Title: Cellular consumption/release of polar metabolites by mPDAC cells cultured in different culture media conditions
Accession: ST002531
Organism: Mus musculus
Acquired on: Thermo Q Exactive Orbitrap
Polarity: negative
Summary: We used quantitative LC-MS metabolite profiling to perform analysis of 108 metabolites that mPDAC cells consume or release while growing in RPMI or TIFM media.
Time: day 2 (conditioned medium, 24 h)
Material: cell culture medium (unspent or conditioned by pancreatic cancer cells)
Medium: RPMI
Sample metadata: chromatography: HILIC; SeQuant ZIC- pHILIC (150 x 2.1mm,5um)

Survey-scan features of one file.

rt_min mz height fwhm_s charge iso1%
13.23 172.967 5.9e4 28 - -
13.25 638.055 2.7e4 7 - -
13.27 423.996 3.4e4 8 - -
13.27 270.927 2.1e4 12 - -
13.29 436.138 1.3e5 13 - -
13.29 94.994 1.0e5 12 - -
13.29 262.955 4.7e4 33 - -
13.29 372.974 2.6e4 40 - -
13.29 127.012 2.5e4 11 - -
13.29 217.565 2.4e4 10 - -
13.31 154.967 9.6e4 12 - -
13.31 480.155 4.9e4 13 - -
13.31 371.871 2.9e4 11 - -
13.33 172.971 5.6e4 39 - -
13.33 311.171 2.7e4 7 - -
13.33 275.937 2.5e4 71 - -
13.33 335.007 2.1e4 7 - -
13.35 286.914 1.6e5 54 - -
13.35 865.187 2.3e4 22 - -
13.37 330.864 4.8e4 52 - -
13.37 140.920 4.2e4 79 - -
13.37 553.788 2.1e4 8 - -
13.39 662.400 2.2e4 27 - -
13.41 252.926 9.3e4 40 - -
13.41 370.872 8.7e4 74 - -
13.41 94.978 8.2e4 23 - -
13.41 288.911 7.9e4 61 - -
13.41 335.905 2.5e4 47 - -
13.43 194.942 3.8e4 22 - -
13.43 485.137 2.2e4 36 - -
13.43 77.970 2.0e4 36 - -
13.43 157.052 2.0e4 35 - -
13.45 94.978 8.4e4 15 - -
13.47 287.914 2.9e4 38 - -
13.47 253.885 2.3e4 45 - -
13.47 486.881 2.3e4 30 - -
13.49 115.005 4.2e4 38 - -
13.49 468.110 3.4e4 13 - -
13.49 553.828 2.2e4 6 - -
13.49 489.070 2.0e4 38 - -
13.49 145.015 2.0e4 18 - -
13.51 172.967 4.7e4 27 - -
13.51 112.041 2.9e4 16 - -
13.51 227.131 2.4e4 59 - -
13.53 364.892 2.7e4 27 - -
13.55 485.883 2.6e4 32 - -
13.57 89.044 3.6e4 12 - -
13.57 348.915 3.2e4 39 - -
13.57 171.068 2.5e4 31 - -
13.59 411.093 1.0e5 53 - -
13.59 562.861 3.9e4 36 - -
13.59 320.898 3.9e4 56 - -
13.59 270.937 2.8e4 39 - -
13.61 200.988 3.3e4 44 - -
13.61 234.916 2.0e4 38 - -
13.63 137.942 4.3e4 38 - -
13.63 142.918 4.0e4 91 - -
13.63 467.144 2.4e4 45 - -
13.63 137.988 2.3e4 22 - -
13.63 337.901 2.3e4 65 - -
13.65 412.095 3.0e4 18 - -
13.65 254.921 2.9e4 68 - -
13.67 135.946 1.0e5 39 - -
13.67 293.893 3.0e4 85 - -
13.67 132.869 2.4e4 39 - -
13.69 254.884 2.0e5 77 - -
13.69 94.994 1.0e5 19 - -
13.69 484.883 9.0e4 36 - -
13.69 80.917 5.1e4 71 - -
13.69 414.879 4.1e4 40 1 40
13.69 211.933 2.9e4 47 - -
13.69 255.883 2.7e4 53 - -
13.69 140.073 2.2e4 54 - -
13.71 241.059 6.5e4 13 - -
13.71 94.991 3.3e4 9 - -
13.71 294.906 3.1e4 56 - -
13.71 362.061 2.7e4 45 - -
13.71 127.949 2.3e4 50 - -
13.71 426.893 2.3e4 24 - -
13.71 204.915 2.1e4 94 - -
13.73 406.906 1.6e5 41 1 20
13.73 336.901 7.8e4 56 - -
13.73 122.968 7.8e4 101 - -
13.73 222.917 2.2e4 50 - -
13.75 332.862 5.3e4 47 - -
13.75 78.919 4.9e4 44 - -
13.75 206.952 3.5e4 32 - -
13.75 184.063 2.5e4 64 - -
13.75 474.846 2.3e4 39 - -
13.75 466.873 2.2e4 35 - -
13.75 420.858 2.0e4 18 - -
13.77 96.961 2.0e4 15 - -
13.79 311.904 8.9e4 85 - -
13.79 209.936 7.3e4 54 1 16
13.79 330.904 3.2e4 39 - -
13.81 170.998 1.7e5 97 - -
13.81 228.934 7.2e4 81 - -
13.81 162.962 5.8e4 83 - -
13.81 314.850 3.6e4 21 - -
13.81 325.187 2.9e4 52 - -
13.81 340.933 2.6e4 7 - -
13.81 320.853 2.3e4 44 - -
13.81 160.951 2.1e4 18 - -
13.83 252.886 1.7e5 79 - -
13.83 136.045 8.4e4 39 - -
13.83 234.874 7.2e4 42 - -
13.83 316.850 5.7e4 22 - -
13.83 172.952 5.5e4 26 - -
13.83 315.851 4.5e4 41 - -
13.83 317.851 3.3e4 21 - -
13.83 131.995 2.7e4 27 - -
13.83 212.930 2.6e4 48 - -
13.83 178.055 2.3e4 13 - -
13.83 423.937 2.1e4 36 - -
13.83 139.977 2.0e4 117 - -
13.85 298.916 6.1e4 97 - -
13.85 335.025 2.1e4 6 - -
13.87 172.971 5.4e4 6 - -
13.87 242.875 5.3e4 36 - -
13.87 78.919 4.1e4 15 - -
13.87 104.004 3.5e4 38 - -
13.87 209.069 2.9e4 34 - -
13.87 358.883 2.7e4 59 - -
13.89 240.873 1.4e5 41 - -
13.89 172.967 4.8e4 11 - -
13.89 220.938 4.0e4 41 - -
13.91 239.873 5.2e4 35 - -
13.93 237.873 8.6e4 40 - -
13.93 318.851 7.5e4 30 - -
13.93 312.852 4.3e4 19 - -
13.95 238.872 8.1e4 50 - -
13.95 312.901 6.5e4 81 - -
13.95 115.005 5.0e4 30 - -
13.95 272.924 2.5e4 82 - -
13.95 315.930 2.3e4 22 - -
13.95 237.959 2.1e4 48 - -
13.97 391.911 2.3e4 39 - -
13.97 137.987 2.2e4 39 - -
13.99 865.165 2.3e4 40 - -
14.01 313.933 1.6e5 87 - -
14.01 236.872 5.7e4 28 - -
14.01 94.973 3.1e4 14 - -
14.01 423.993 3.1e4 8 - -
14.01 229.082 3.1e4 21 - -
14.01 185.092 2.6e4 25 - -
14.01 335.007 2.2e4 7 - -
14.01 257.927 2.1e4 86 - -
14.01 138.021 2.0e4 27 - -
14.03 236.955 6.0e4 45 - -
14.03 408.668 2.5e4 92 - -
14.03 115.922 2.4e4 32 - -
14.05 638.068 3.1e4 84 - -
14.05 116.073 2.3e4 39 - -
14.07 151.119 1.5e5 22 - -
14.07 172.967 5.8e4 8 - -
14.07 325.086 5.4e4 17 - -
14.07 397.044 5.4e4 19 - -
14.07 241.088 3.1e4 13 - -
14.07 357.030 2.5e4 8 - -
14.11 313.188 2.6e4 17 - -
14.13 237.952 4.2e4 33 - -
14.13 314.933 3.6e4 32 - -
14.15 292.894 1.3e5 83 - -
14.15 94.994 1.2e5 11 - -
14.15 94.978 9.1e4 19 - -
14.15 136.045 5.4e4 7 - -
14.15 332.899 2.8e4 63 - -
14.15 291.057 2.0e4 19 - -
14.17 166.959 7.5e4 104 - -
14.17 424.021 3.1e4 6 - -
14.17 134.974 3.0e4 23 - -
14.17 172.980 2.3e4 7 - -
14.19 294.891 2.7e4 77 - -
14.21 398.876 2.2e4 20 - -
14.25 136.045 5.8e4 42 - -
14.25 250.950 4.1e4 66 - -
14.25 274.882 3.6e4 31 - -
14.25 638.077 2.9e4 13 - -
14.25 662.404 2.2e4 35 - -
14.25 171.068 2.0e4 43 - -
14.27 188.941 9.9e4 85 - -
14.27 184.969 5.8e4 94 - -
14.27 159.520 3.6e4 14 - -
14.27 297.920 2.4e4 70 - -
14.27 562.861 2.0e4 12 - -
14.29 392.866 2.1e4 54 - -
14.31 484.883 4.8e4 16 - -
14.31 209.011 3.4e4 10 - -
14.31 314.888 3.1e4 16 - -
14.33 350.863 6.0e4 19 1 19
14.33 423.995 3.0e4 8 - -
14.35 354.881 2.6e4 28 - -
14.39 290.896 5.7e4 18 - -
14.39 368.874 2.7e4 14 - -
14.41 172.953 8.4e4 11 - -
14.41 172.971 7.9e4 17 - -
14.41 172.967 6.1e4 26 - -
14.41 114.935 3.8e4 19 - -
14.41 172.937 2.9e4 22 - -
14.43 638.078 3.4e4 21 - -
14.43 234.930 2.5e4 69 - -
14.43 118.928 2.3e4 19 - -
14.43 662.389 2.3e4 16 - -
14.47 94.994 1.3e5 14 - -
14.47 115.004 3.9e4 5 - -
14.47 94.973 3.4e4 10 - -
14.47 159.518 2.2e4 7 - -
14.49 135.031 2.6e4 106 - -
14.51 104.004 3.7e4 38 - -
14.51 138.021 2.0e4 11 - -
14.53 159.520 3.9e4 12 - -
14.53 424.030 2.6e4 5 - -
14.53 753.660 2.2e4 18 - -
14.53 173.963 2.0e4 71 - -
14.55 235.080 6.0e4 39 - -
14.55 115.004 3.7e4 12 - -
14.55 373.069 2.2e4 32 - -
14.55 485.029 2.1e4 24 - -
14.57 369.201 1.6e5 21 1 15
14.57 174.103 1.2e5 23 - -
14.57 169.100 1.0e5 29 - -
14.57 201.108 7.0e4 33 - -
14.57 172.971 6.4e4 21 - -
14.57 391.183 5.7e4 21 - -
14.57 173.112 4.0e4 6 - -
14.57 586.769 2.0e4 15 - -
14.59 136.100 1.3e5 25 - -
14.59 257.089 7.4e4 27 - -
14.59 173.099 6.2e4 23 - -
14.59 180.123 3.6e4 20 - -
14.59 583.333 3.4e4 17 - -
14.59 701.466 3.3e4 10 - -
14.59 565.296 3.1e4 14 - -
14.59 173.083 2.6e4 17 - -
14.59 589.353 2.5e4 14 - -
14.59 143.109 2.5e4 23 - -
14.59 118.052 2.2e4 13 - -
14.59 95.041 2.1e4 11 - -
14.59 553.788 2.1e4 8 - -
14.61 347.219 1.7e5 19 1 15
14.61 375.221 8.8e4 20 - -
14.61 347.072 3.7e4 24 - -
14.61 154.063 3.5e4 30 - -
14.61 251.096 2.3e4 18 - -
14.63 94.978 1.1e5 15 - -
14.63 521.331 9.8e4 15 - -
14.63 115.921 2.6e4 17 - -
14.63 170.084 2.2e4 51 - -
14.65 527.352 8.3e4 15 - -
14.65 549.333 4.2e4 12 - -
14.65 178.061 2.9e4 30 - -
14.65 114.020 2.1e4 25 - -
14.65 464.079 2.0e4 6 - -
14.67 178.123 8.4e4 20 - -
14.67 543.313 4.6e4 17 - -
14.67 695.446 2.8e4 12 - -
14.67 571.317 2.2e4 15 - -
14.67 83.037 2.1e4 41 - -
14.69 353.239 9.0e4 18 - -
14.69 156.079 8.9e4 24 - -
14.69 475.166 2.5e4 26 - -
14.69 662.395 2.2e4 12 - -
14.71 423.996 2.8e4 8 - -
14.71 522.334 2.4e4 15 - -
14.73 397.203 2.7e4 25 - -
14.73 271.083 2.6e4 17 - -
14.73 196.091 2.5e4 21 - -
14.73 94.922 2.2e4 21 - -
14.77 221.156 2.5e4 15 - -
14.77 409.201 2.4e4 30 - -
14.81 279.071 4.5e4 37 - -
14.81 172.979 2.4e4 19 - -
14.81 141.020 2.0e4 54 - -
14.83 293.065 2.5e4 17 - -
14.83 91.023 2.2e4 13 - -
14.83 125.901 1.9e4 44 - -
14.85 159.522 4.0e4 25 - -
14.87 211.099 2.3e4 87 - -
14.87 408.669 2.1e4 23 - -
14.89 301.053 4.8e4 39 - -
14.89 215.965 2.3e4 18 - -
14.91 94.994 1.5e5 7 - -
14.91 115.004 4.7e4 21 - -
14.91 275.882 3.2e4 11 - -
14.91 175.963 2.4e4 49 - -
14.91 115.922 2.4e4 27 - -
14.91 154.089 2.1e4 36 - -
14.93 136.938 4.0e4 25 - -
14.93 194.898 2.9e4 11 - -
14.93 87.046 2.2e4 12 - -
14.93 423.933 2.1e4 59 - -
14.95 335.014 2.3e4 7 - -
14.95 314.933 2.1e4 38 - -
14.95 662.405 2.1e4 18 - -
14.97 423.997 3.1e4 8 - -
14.97 865.163 2.1e4 19 - -
14.97 111.010 2.1e4 35 - -
14.99 94.972 4.1e4 12 - -
14.99 424.005 2.7e4 8 - -
14.99 277.933 2.0e4 74 - -
15.01 239.873 2.3e4 50 - -
15.01 467.145 2.3e4 11 - -
15.03 159.526 3.2e4 8 - -
15.03 638.089 3.1e4 21 - -
15.03 236.872 2.1e4 47 - -
15.07 115.004 3.6e4 6 - -
15.07 196.978 2.2e4 18 - -
15.07 103.702 2.0e4 7 - -
15.09 350.363 2.2e4 92 - -
15.13 242.875 2.0e4 40 - -
15.15 159.523 3.0e4 16 - -
15.17 94.990 5.1e4 16 - -
15.17 143.917 3.4e4 44 - -
15.17 138.984 2.8e4 48 - -
15.17 99.926 2.3e4 23 - -
15.17 172.982 2.1e4 27 - -
15.19 446.852 4.8e4 43 - -
15.19 115.004 4.1e4 14 - -
15.19 662.394 2.6e4 10 - -
15.19 140.979 2.3e4 32 - -
15.19 492.561 2.0e4 70 - -
15.21 290.896 1.6e5 52 - -
15.21 194.915 3.7e4 41 - -
15.23 352.861 3.9e4 29 - -
15.23 638.076 3.3e4 35 - -
15.23 118.934 2.6e4 53 - -
15.23 388.895 2.0e4 43 - -
15.25 136.937 2.3e4 10 - -
15.25 865.180 2.1e4 11 - -
15.25 157.125 2.1e4 73 - -
15.27 274.883 1.3e5 58 - -
15.27 335.015 2.5e4 6 - -
15.27 116.925 2.0e4 12 - -
15.29 114.935 1.0e5 49 - -
15.29 291.896 3.5e4 57 - -
15.29 99.926 2.3e4 7 - -
15.31 260.930 2.6e4 28 - -
15.33 428.841 5.5e4 52 1 36
15.35 270.891 6.5e4 48 - -
15.35 176.896 3.8e4 36 - -
15.35 420.857 2.0e4 16 - -
15.37 194.917 5.2e4 43 - -
15.41 368.874 6.7e4 47 - -
15.45 118.928 8.1e4 46 - -
15.47 121.030 2.1e4 39 - -
15.49 172.952 4.9e4 31 - -
15.49 662.406 2.0e4 8 - -
15.51 112.938 7.2e4 18 - -
15.53 194.900 3.8e4 5 - -
15.53 94.990 3.7e4 15 - -
15.53 159.517 3.3e4 13 - -
15.53 340.923 2.0e4 12 - -
15.55 172.967 3.5e4 13 - -
15.59 172.952 4.7e4 32 - -
15.59 420.857 2.2e4 35 - -
15.59 235.923 2.0e4 10 - -
15.61 137.942 3.2e4 23 - -
15.65 166.959 8.6e4 99 - -
15.67 94.978 8.2e4 29 - -
15.67 136.937 3.1e4 19 - -
15.69 221.156 2.0e4 15 - -
15.71 335.905 2.3e4 58 - -
15.71 523.382 2.0e4 72 - -
15.73 257.927 2.1e4 63 - -
15.75 424.032 2.9e4 9 - -
15.75 553.842 2.3e4 9 - -
15.75 227.131 2.1e4 29 - -
15.75 151.064 2.0e4 57 - -
15.77 194.900 2.3e4 10 - -
15.79 118.010 2.1e4 39 - -
15.79 329.927 2.1e4 28 - -
15.83 145.052 2.1e4 23 - -
15.85 172.967 2.9e4 12 - -
15.88 260.876 4.2e4 18 - -
15.88 318.851 2.7e4 77 - -
15.90 238.894 2.0e5 21 - -
15.90 252.926 2.7e4 30 - -
15.90 865.164 2.2e4 7 - -
15.92 318.861 5.0e4 19 - -
15.94 159.522 3.5e4 7 - -
15.94 136.045 3.3e4 32 - -
15.94 118.943 2.4e4 16 - -
15.96 94.994 1.8e5 13 - -
15.98 316.850 2.1e4 38 - -
15.98 640.840 2.0e4 52 - -
16.00 424.007 3.0e4 9 - -
16.00 553.803 2.9e4 7 - -
16.00 335.018 2.2e4 9 - -
16.00 116.036 2.0e4 57 - -
16.04 865.182 2.2e4 24 - -
16.08 398.828 2.4e4 13 - -
16.10 115.005 3.8e4 24 - -
16.10 553.851 2.3e4 6 - -
16.12 94.994 1.9e5 6 - -
16.12 424.034 2.8e4 7 - -
16.14 523.378 2.0e4 7 - -
16.20 163.989 2.7e4 40 - -
16.22 172.967 3.5e4 11 - -
16.26 159.523 3.0e4 13 - -
16.30 380.866 2.1e4 11 - -
